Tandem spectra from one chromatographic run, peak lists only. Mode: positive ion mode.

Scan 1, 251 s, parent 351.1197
m/z	int
121.1176	35
129.0697	38
142.0893	30
145.0990	30
147.1100	29
150.1355	34
151.1149	31
153.0538	28
193.1119	30
194.0881	37
209.1138	57
247.1040	35
249.1091	49
250.1070	29
257.1526	43
259.1319	31
269.0115	29
275.1560	100
291.1494	30
320.0988	29
323.0252	35
331.0756	38
332.0694	30
333.0818	50
339.1092	31
340.0994	29
349.0250	33
349.1932	87

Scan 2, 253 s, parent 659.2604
m/z	int
112.0470	6
125.0544	6
163.0680	6
167.0676	6
173.1333	6
176.0549	6
187.1428	6
194.2362	6
231.0799	6
231.1344	11
232.9078	6
248.0531	6
249.1467	9
297.1399	6
311.1046	6
329.0746	96
330.0759	21
331.0713	100
331.1563	6
331.1900	9
332.0731	20
332.1603	6
333.0781	6
335.0549	9
347.0904	10
349.0843	6
377.1193	6
460.7354	8

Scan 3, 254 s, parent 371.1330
m/z	int
105.0678	13
121.1004	9
129.0769	8
131.0832	10
141.0242	7
167.0627	6
170.1067	7
171.1101	9
185.1321	9
195.0959	13
202.0210	6
221.0714	6
239.0904	14
250.0731	7
271.1317	6
289.1387	9
297.1678	9
323.0869	7
329.0726	55
330.0784	17
331.0716	100
332.0746	8
335.2260	7
347.0798	9
353.0516	15
354.0598	7
369.0666	6
369.2230	8

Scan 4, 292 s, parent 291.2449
m/z	int
142.1227	44
148.0458	37
157.1011	36
159.9098	48
160.0785	47
173.0993	41
181.0570	38
191.8388	34
211.0640	37
215.1196	41
215.1429	37
219.1312	37
219.1754	35
220.9319	33
229.0730	81
230.0766	36
235.1290	39
243.1472	38
247.0867	59
249.1451	38
252.0878	43
263.1942	35
273.0417	35
273.1010	44
273.2128	100
274.1017	40
289.1445	43
289.2173	50

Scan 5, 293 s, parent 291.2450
m/z	int
114.0869	41
139.1136	43
140.9222	40
141.0853	44
149.0280	44
159.1167	52
159.9021	38
161.1300	41
173.1488	38
181.0484	50
199.0696	41
205.0414	40
211.0609	43
211.1129	40
212.0683	44
215.0964	37
217.0766	57
226.9566	48
229.0775	100
241.0629	41
242.0620	48
245.0654	39
249.1414	43
257.9958	45
267.1542	43
273.2112	46
289.1456	46
289.1832	40

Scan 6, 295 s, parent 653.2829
m/z	int
257.1496	15
258.1491	5
337.0757	95
338.0794	19
339.0742	100
340.0774	22
355.0836	7
357.0829	5

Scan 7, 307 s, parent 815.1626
m/z	int
257.1484	12
337.0775	5
417.0022	33
418.0044	11
419.0002	100
420.0036	23
420.9987	65
421.9985	6

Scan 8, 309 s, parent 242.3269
m/z	int
80.9812	24
93.1002	24
118.8809	23
129.0676	21
130.0121	26
140.0660	30
141.0712	31
141.1633	28
145.0295	28
147.1139	29
147.9271	21
147.9440	23
149.0985	28
155.0845	23
159.0602	26
159.1207	22
162.9722	100
163.9745	47
164.9673	43
179.0860	22
180.9831	47
195.0857	26
198.9934	23
204.9218	37
214.8597	22
219.1547	26
237.0720	23
240.0783	29

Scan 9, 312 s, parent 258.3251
m/z	int
101.9502	33
111.0801	42
118.8778	61
119.0438	35
133.1099	39
134.9763	33
148.1089	31
152.9507	36
159.9034	100
161.9063	31
179.9155	36
180.9634	36
187.1516	39
190.0872	35
195.0276	33
198.8904	56
198.9325	33
200.9236	36
202.0916	36
216.9333	31
217.1578	31
219.1020	42
227.1490	38
230.2459	33
238.8991	36
238.9575	37
256.2598	33
256.2957	63

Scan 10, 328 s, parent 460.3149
m/z	int
106.0661	73
149.1400	89
160.9610	64
194.9330	58
217.1560	74
219.1032	77
233.0749	80
240.1217	73
241.0385	62
257.1530	77
281.0180	81
312.0289	97
312.9154	61
327.0550	62
330.3854	59
333.9655	62
339.1206	66
346.8977	70
360.9144	69
361.1589	66
362.1821	70
364.9333	70
411.0608	72
411.2909	81
417.0002	69
418.9994	100
436.0676	59
457.3499	69

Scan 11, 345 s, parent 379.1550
m/z	int
91.0536	15
107.0856	18
119.0900	16
125.0951	15
129.0592	15
142.0789	18
143.0860	18
144.0920	19
145.1071	16
147.0771	16
157.1026	29
159.1162	43
175.1222	17
184.1263	17
239.1411	72
241.0582	15
299.1674	21
309.2209	16
314.1998	17
319.0645	100
321.0627	65
322.0732	36
322.3837	16
338.0786	15
339.0779	30
340.0715	15
365.8405	18
374.9948	18

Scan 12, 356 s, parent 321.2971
m/z	int
121.1004	33
151.0909	36
179.0646	38
201.1592	27
211.0416	33
218.1840	30
220.9295	39
224.9649	31
230.1042	33
234.8988	29
237.8751	31
240.9801	46
241.1534	100
242.1562	30
245.0100	27
248.1727	31
257.1566	31
271.1186	28
276.8471	31
282.1005	29
283.0848	39
297.1199	27
299.1542	29
300.9088	31
301.2058	30
303.2260	75
308.1953	28
319.2218	35

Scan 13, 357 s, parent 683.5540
m/z	int
119.0830	67
121.0566	87
194.1201	74
204.0401	77
220.9295	67
252.9643	93
270.9908	69
281.1153	77
292.1577	92
321.1403	85
337.2140	67
338.0445	79
341.1583	74
343.2199	67
368.7074	100
401.0518	75
432.3898	69
459.1869	75
474.1435	75
562.2523	87
584.8719	92
586.2782	67
591.0876	84
594.7512	82
599.7803	70
606.9468	75
622.8918	74
625.8109	69

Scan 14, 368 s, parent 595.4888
m/z	int
85.9242	56
91.0571	100
126.0649	45
127.0343	43
158.9628	43
199.0955	60
200.1049	47
229.1001	43
240.7949	47
250.2478	48
275.1167	44
291.1707	52
301.1402	85
331.1715	51
337.2328	43
346.1314	52
377.7194	48
389.4514	48
393.2941	44
509.2690	83
519.9113	47
539.3438	59
551.0772	55
553.1722	44
559.8907	78
573.9785	57
591.6249	43
592.2640	43

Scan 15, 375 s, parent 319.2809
m/z	int
53.9055	47
125.1304	60
141.0266	47
142.0803	60
147.1105	49
154.9214	51
155.1023	100
161.1331	49
176.9013	54
211.0356	43
213.1397	74
215.0471	57
232.1739	76
235.0911	48
241.1996	54
243.0856	43
243.1198	47
254.2480	55
257.0992	45
263.1173	46
275.0983	47
276.1589	69
277.1056	47
278.9074	48
279.1335	53
288.2474	53
297.9989	48
317.2029	59

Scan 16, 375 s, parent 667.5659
m/z	int
192.2281	9
199.0254	8
211.0629	43
215.0550	7
229.0723	100
245.0600	8
247.0838	20
269.1071	11
300.1327	8
323.1922	9
325.1669	9
335.1862	50
351.1833	9
353.1479	10
353.1986	48
353.3070	8
354.2051	17
359.2112	13
360.2462	8
361.1950	14
371.2093	16
372.2154	23
383.1756	29
384.1745	12
441.7221	9
507.2999	22
508.3067	10
631.4230	13

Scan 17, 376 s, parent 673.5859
m/z	int
85.9131	5
103.9839	6
109.0986	4
159.0383	4
166.0560	4
183.0579	5
187.0712	10
188.0746	8
195.0807	5
203.0691	4
205.0449	6
217.0786	11
229.0740	8
231.0937	5
249.0892	5
257.1120	5
277.2182	5
335.1893	4
337.2380	10
341.2037	8
349.1558	6
359.2162	100
359.2702	5
360.2156	20
376.2511	5
377.1318	4
387.1534	5
483.3534	4

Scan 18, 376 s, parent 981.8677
m/z	int
199.0610	12
211.0626	52
212.0614	6
229.0737	68
243.0901	7
247.0832	26
248.0927	6
325.1666	6
335.1853	60
336.1924	13
337.1913	7
341.2088	7
351.1805	7
353.2004	58
354.1993	23
359.2159	27
369.1926	6
371.2058	24
372.2092	8
383.1716	17
507.2987	18
667.4438	100
668.4468	39
669.4516	6
670.4723	9
671.4199	6
673.4582	13
674.4702	6

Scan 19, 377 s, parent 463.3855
m/z	int
95.0810	24
120.0863	25
123.1148	25
133.1008	23
181.1563	28
199.0870	23
201.0631	24
211.0670	43
218.1633	27
229.0698	25
244.9414	29
277.2180	24
282.0736	26
325.2260	30
329.1631	25
335.1837	44
337.1676	24
342.1366	28
353.1950	39
363.3121	28
371.2128	28
377.1917	34
391.3740	25
393.2583	28
402.9850	43
415.1548	29
435.0919	26
461.0085	100

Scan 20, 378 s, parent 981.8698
m/z	int
211.0603	33
229.0722	85
230.0742	16
238.0506	9
243.0991	9
247.0826	19
253.0714	16
261.0955	17
300.0941	9
325.1645	11
335.1865	86
336.1888	17
353.1984	85
354.2000	17
359.2120	21
361.1905	12
371.2064	39
383.1737	20
490.2815	9
507.2961	30
508.2943	10
631.4177	13
644.9929	9
649.4471	13
667.4416	100
668.4446	40
669.4481	22
673.1791	13

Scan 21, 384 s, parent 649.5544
m/z	int
207.0977	50
208.1002	6
247.0825	5
335.1872	9
337.2344	100
338.2381	19
353.2003	7
354.2012	5

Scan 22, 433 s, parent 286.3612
m/z	int
101.0019	41
106.1235	41
119.0851	41
146.1054	57
149.0598	35
171.1229	34
177.1552	32
179.1288	32
196.1186	59
206.0975	36
220.9361	64
231.0619	37
232.9990	36
234.1884	32
235.1517	37
242.2172	41
245.1873	34
250.9327	45
256.2347	35
260.1104	50
269.3026	41
284.3273	100

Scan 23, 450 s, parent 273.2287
m/z	int
109.1025	33
126.0557	33
129.9827	33
187.1488	33
191.2109	39
192.1836	29
210.0244	28
211.9091	36
212.2051	59
215.0408	36
229.0002	33
229.2119	47
230.1129	33
230.2159	100
231.2171	64
232.0188	35
248.9818	31
249.2331	31
257.1657	29
271.1083	33

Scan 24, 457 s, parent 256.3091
m/z	int
98.9623	65
116.1005	77
137.0396	67
142.0173	100
155.0823	73
184.9177	67
197.0286	87
207.8269	70
213.0785	68
213.9189	75
216.9334	70
217.0712	78
231.9311	70
233.9784	60
236.9376	58
238.2321	62
240.2576	73

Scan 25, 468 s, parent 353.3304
m/z	int
101.0458	91
158.9648	89
179.1392	79
195.0078	80
207.1413	80
218.9249	84
222.1196	100
223.9207	63
226.9476	77
251.1247	82
254.0695	79
267.1559	77
268.2581	71
271.0457	75
279.0395	79
288.9206	80
309.1560	84
313.1933	66
320.2413	64
321.3214	64
331.3045	73
333.2381	86
338.3254	68
350.9100	46
351.2555	71

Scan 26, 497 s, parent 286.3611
m/z	int
163.1451	18
169.9250	29
173.1519	23
195.1778	19
201.1788	20
203.8638	19
204.8852	22
220.9328	100
241.2272	19
243.2406	19
244.1385	21
244.7981	28
251.0338	22
261.2397	27
279.1898	30
284.2891	37
284.3242	19

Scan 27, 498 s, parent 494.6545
m/z	int
107.9623	24
123.0814	26
140.9461	18
143.1853	21
166.0891	19
171.1099	21
226.1842	19
226.9510	20
242.2823	21
288.9222	100
289.9118	18
310.8806	19
312.8382	22
383.8354	21
395.7247	22
398.8783	24
410.0127	20
422.0850	19
424.9027	20
427.2772	19
431.3761	22
454.0535	19
455.2884	22
457.3282	20
461.2828	22
478.1208	22
489.8192	19
491.3135	19

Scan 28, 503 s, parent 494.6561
m/z	int
113.0584	30
158.9601	28
220.9306	25
226.9482	85
236.1294	25
238.8960	26
242.2873	16
249.0951	30
252.1385	27
277.0356	25
281.1416	25
283.1775	40
288.9211	100
289.9185	45
291.1398	25
356.2190	23
356.9086	23
373.1455	26
378.8285	25
401.0155	26
407.4938	30
447.1547	28
455.3031	22
455.8278	35
470.5054	24
479.7846	29

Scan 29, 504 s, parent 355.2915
m/z	int
93.9106	46
151.1741	42
190.9141	46
208.1715	35
244.1168	37
252.2431	34
271.2726	36
272.1715	41
288.9194	100
302.9388	40
307.2039	34
308.8455	38
313.2998	38
313.8249	31
331.2221	32
331.3073	54
332.2951	38
338.3410	48
353.1348	35
353.2743	73
353.4041	34

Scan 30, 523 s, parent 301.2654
m/z	int
67.9749	6
95.0851	12
99.0832	6
103.0687	6
104.0753	6
143.1475	6
154.1323	6
154.1669	5
171.1129	6
174.1566	6
178.1663	6
199.1490	6
201.1820	7
205.0051	8
213.2183	6
222.2392	6
239.2404	9
240.2399	16
241.2493	6
257.2465	19
258.2494	100
259.1490	6
259.2470	17
260.1752	6
272.2144	8
275.2505	15
276.2605	11
281.2390	11

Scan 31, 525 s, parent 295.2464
m/z	int
97.0629	7
107.0894	7
111.1347	6
115.0778	7
117.0891	7
121.1004	7
139.1492	6
151.1447	6
158.9617	6
160.1342	23
171.1699	7
173.1257	7
189.1631	12
191.1754	6
211.1482	6
214.9098	7
218.1634	6
227.0457	6
239.2348	17
251.2357	6
254.9496	6
257.2458	100
259.2159	7
259.2576	6
261.2224	7
275.1906	6
275.2577	19
293.1572	7

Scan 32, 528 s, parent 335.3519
m/z	int
112.1228	39
149.0937	38
175.0817	33
184.1172	45
203.1451	44
219.9391	34
227.1937	31
257.2437	100
268.2615	38
276.2211	43
277.2904	46
285.2171	60
285.7299	41
292.2565	33
294.0569	47
294.1866	57
294.2341	67
295.1922	80
302.1938	37
303.2316	88
304.1933	36
304.2454	34
311.2488	46
313.2041	78
331.2147	87
333.2351	68
333.2928	38
333.3291	34

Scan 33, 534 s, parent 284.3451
m/z	int
102.0908	88
125.0989	60
125.1323	75
139.1043	57
140.9814	60
186.1807	62
189.1524	65
220.0395	56
222.2295	100
227.8241	75
240.2758	54
244.2562	65
244.9285	88
246.2759	76
249.0132	59
251.7917	47
261.1672	62
262.1362	79
265.2516	68
268.2979	41
274.9095	62
282.1902	75

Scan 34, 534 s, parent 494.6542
m/z	int
155.0003	68
186.9255	64
201.0995	78
226.9479	86
242.2821	85
275.0712	86
288.9187	63
294.9410	76
295.1910	86
320.8865	100
321.1896	66
326.9037	69
329.3515	69
331.2214	86
357.1471	63
362.9398	95
363.7820	63
415.1907	64
421.7575	61
424.9000	63
431.1648	95
461.3293	66
483.8205	59

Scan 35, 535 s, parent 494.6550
m/z	int
150.9855	25
158.0705	38
158.9625	34
168.0311	28
184.8797	33
220.9381	34
222.0043	30
226.9496	36
271.3149	22
288.9181	100
293.2591	25
304.2665	24
403.0226	33
423.9473	22
424.9014	27
433.6565	22
433.9259	29
455.2882	23
491.1325	28
491.3284	16
491.3663	23
492.3358	24
492.5582	23

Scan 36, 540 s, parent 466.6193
m/z	int
123.1367	100
150.0357	59
242.2829	59
270.3257	75
313.1971	78
330.9029	60
351.2854	81
360.8085	56
430.2769	59
443.1486	65
456.7245	63

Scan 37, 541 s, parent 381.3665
m/z	int
100.1129	36
109.1014	34
121.0611	50
123.1171	39
159.0507	38
193.0790	37
251.7694	34
252.0158	41
255.1628	39
264.1663	42
265.9627	40
295.1816	39
295.2068	35
302.2224	34
303.2647	43
305.2156	37
305.2767	58
313.2005	100
324.2330	43
332.2155	43
339.1544	36
341.0776	39
352.6528	34
357.3776	38
359.2310	54
361.2254	34
378.2977	75
378.7848	34

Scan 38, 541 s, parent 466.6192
m/z	int
170.0965	73
181.9986	75
242.2812	60
264.9316	75
297.1407	73
411.3241	88
436.9501	79
437.3038	83
457.3213	79
460.7495	100

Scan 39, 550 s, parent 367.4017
m/z	int
109.1012	46
112.1251	27
131.0854	24
133.0985	27
137.1329	24
145.1019	100
146.1031	26
159.1158	78
187.1505	38
187.9612	31
189.1691	26
199.1479	31
205.1587	27
207.2163	24
213.1582	34
219.1698	25
225.1588	24
229.1873	30
246.2420	29
247.2406	79
255.2113	27
261.2625	26
288.9200	25
309.8780	26
310.7018	24
325.0896	27
336.2465	27
362.8229	26

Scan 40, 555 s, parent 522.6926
m/z	int
51.0126	47
156.9910	52
184.8846	100
203.9114	41
209.0330	40
245.1088	50
252.8778	57
262.9129	55
270.3113	67
306.8923	45
311.7119	58
317.8734	44
318.8713	53
323.2145	44
326.9643	43
385.2397	49
388.8495	40
389.8584	42
408.2202	52
441.2309	42
456.8298	45
478.7724	48
479.2820	42
519.5235	40
519.8411	42
520.3221	45
520.5648	34
521.1851	50

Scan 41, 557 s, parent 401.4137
m/z	int
97.0647	9
101.1259	10
103.1007	8
149.0937	8
157.0985	8
163.1143	9
170.1037	9
177.1233	20
193.1921	9
202.1366	8
211.1443	11
212.1616	8
213.1630	8
225.1583	12
239.1819	9
255.2034	9
257.2295	10
259.2090	8
259.2379	9
263.1296	8
269.1858	8
271.2032	9
353.3237	8
365.3173	25
383.3280	100
384.3321	31
385.3354	15
399.3315	10

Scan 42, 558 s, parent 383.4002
m/z	int
105.0682	34
110.0150	15
121.0976	14
135.1149	14
137.0931	15
147.1138	37
149.1290	15
157.0975	25
159.1127	30
161.1320	16
172.1214	15
177.1259	15
179.1474	17
197.1328	22
198.1313	19
213.1615	20
229.1870	17
232.1739	25
233.2262	16
253.1966	18
255.2099	19
267.2098	19
295.1912	18
365.3167	53
365.3820	16
367.3329	82
368.3367	41
381.2970	100

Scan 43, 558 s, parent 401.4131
m/z	int
107.0810	7
110.8515	6
117.0738	7
121.1002	6
123.1153	12
131.1083	6
133.0979	6
149.0941	6
155.0791	6
157.0969	6
159.1145	18
169.1008	7
171.0109	7
173.1307	7
185.1257	6
186.1346	7
187.1406	7
193.1938	21
197.1276	11
211.1473	10
227.0258	7
269.1980	7
269.2241	7
365.3178	34
371.3023	7
383.3299	100
384.3335	25
385.3343	15

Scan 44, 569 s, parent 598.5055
m/z	int
215.0525	38
226.9470	48
235.1273	36
252.0942	35
289.1768	33
294.9451	34
299.1813	42
312.8838	48
331.1094	31
340.1917	37
362.9135	32
366.8977	31
375.2281	46
392.0315	36
395.1704	31
409.1505	33
413.2669	37
450.9247	32
517.0012	34
530.4824	34
562.0675	35
587.4276	56
587.8928	39
588.3995	49
595.3916	44
596.4131	100
596.6252	34
596.9559	54

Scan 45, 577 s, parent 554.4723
m/z	int
135.0526	60
166.0892	76
174.0250	60
226.9572	46
246.1452	51
251.1190	75
268.3076	45
278.8972	51
283.1504	56
294.9420	71
305.2117	50
325.3445	58
350.8906	50
380.2802	47
400.0639	49
417.2458	58
447.7065	58
475.7784	61
486.8641	46
493.2302	45
511.8292	53
522.7601	56
543.3906	63
543.8790	100
544.3792	65
545.8289	56
551.6392	50
552.8892	65

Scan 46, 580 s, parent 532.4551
m/z	int
140.1413	45
144.0723	46
166.0887	58
188.0999	51
226.9415	37
239.0247	38
244.0850	53
284.8137	43
330.8446	37
356.9061	42
395.2083	47
398.8060	43
418.9906	39
423.3157	38
435.0287	37
435.2072	36
462.9975	38
468.7837	37
476.3374	43
490.5144	52
516.4259	52
529.3528	47
529.3958	38
529.8997	48
530.3621	37
530.5217	100

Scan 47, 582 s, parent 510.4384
m/z	int
158.9585	12
185.8848	14
199.0950	16
216.8949	23
226.9448	28
261.1061	15
284.2969	17
306.8510	16
306.9024	26
308.8903	16
330.9027	15
353.2724	13
372.1616	14
398.8341	15
437.7896	13
442.8708	12
456.3118	20
471.3817	14
472.2419	16
487.7331	15
489.8054	15
498.3119	15
499.8472	18
507.3468	10
507.8286	15
508.2368	13
508.3787	27
508.5707	100

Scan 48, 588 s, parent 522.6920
m/z	int
107.9683	35
184.8860	36
190.8284	34
218.1306	34
220.9378	31
268.9627	32
270.3106	74
270.3385	36
271.3156	100
288.9295	45
310.0806	32
320.8629	47
365.2143	31
381.2269	34
385.7711	37
439.7946	32
440.1536	43
444.1333	32
449.3282	44
456.1416	37
460.0220	45
488.3260	80
494.9765	39
515.2056	37
519.3246	32
519.3646	36
520.5317	81
520.5776	43

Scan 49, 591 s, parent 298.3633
m/z	int
109.1005	29
142.9853	20
145.0992	23
162.0131	24
174.9002	26
175.9968	20
182.8932	27
184.8887	100
185.0366	32
197.2014	23
216.8872	22
233.9082	20
235.9000	27
239.0528	28
253.2584	23
256.9201	24
257.2424	22
258.2872	21
263.2234	23
276.2576	20
296.2899	20

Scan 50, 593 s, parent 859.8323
m/z	int
158.9642	9
187.2119	9
199.9643	7
225.8674	8
226.9488	13
243.9864	9
263.1272	8
268.9440	7
291.1947	7
388.0312	7
406.9645	9
420.8867	8
430.9134	14
437.8700	7
439.3178	11
441.3321	100
442.3383	52
443.3346	15
444.3698	8
459.3503	8
522.7380	9
592.8187	8
608.6745	8
652.8323	8
719.5157	7
768.1480	8
796.7593	12
814.2367	8

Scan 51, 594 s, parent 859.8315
m/z	int
133.9815	8
156.1746	8
226.9535	13
253.8733	7
288.9164	7
296.8966	7
315.0845	7
320.8626	7
336.2171	7
350.1302	8
362.9251	12
404.2743	7
404.8307	6
414.2468	8
427.7874	7
438.2357	7
441.3330	100
442.3347	39
459.3502	12
483.3527	7
493.1238	7
518.8221	8
728.7632	10
793.4999	7
796.5203	7
814.9452	7
847.9578	7
848.4156	7

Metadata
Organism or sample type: Cyanobacteria
MS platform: maXis
Preparation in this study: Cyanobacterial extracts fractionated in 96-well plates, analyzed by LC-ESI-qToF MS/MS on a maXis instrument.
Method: LC-ESI-qToF MS/MS, maXis
Project: Cyanobacteria
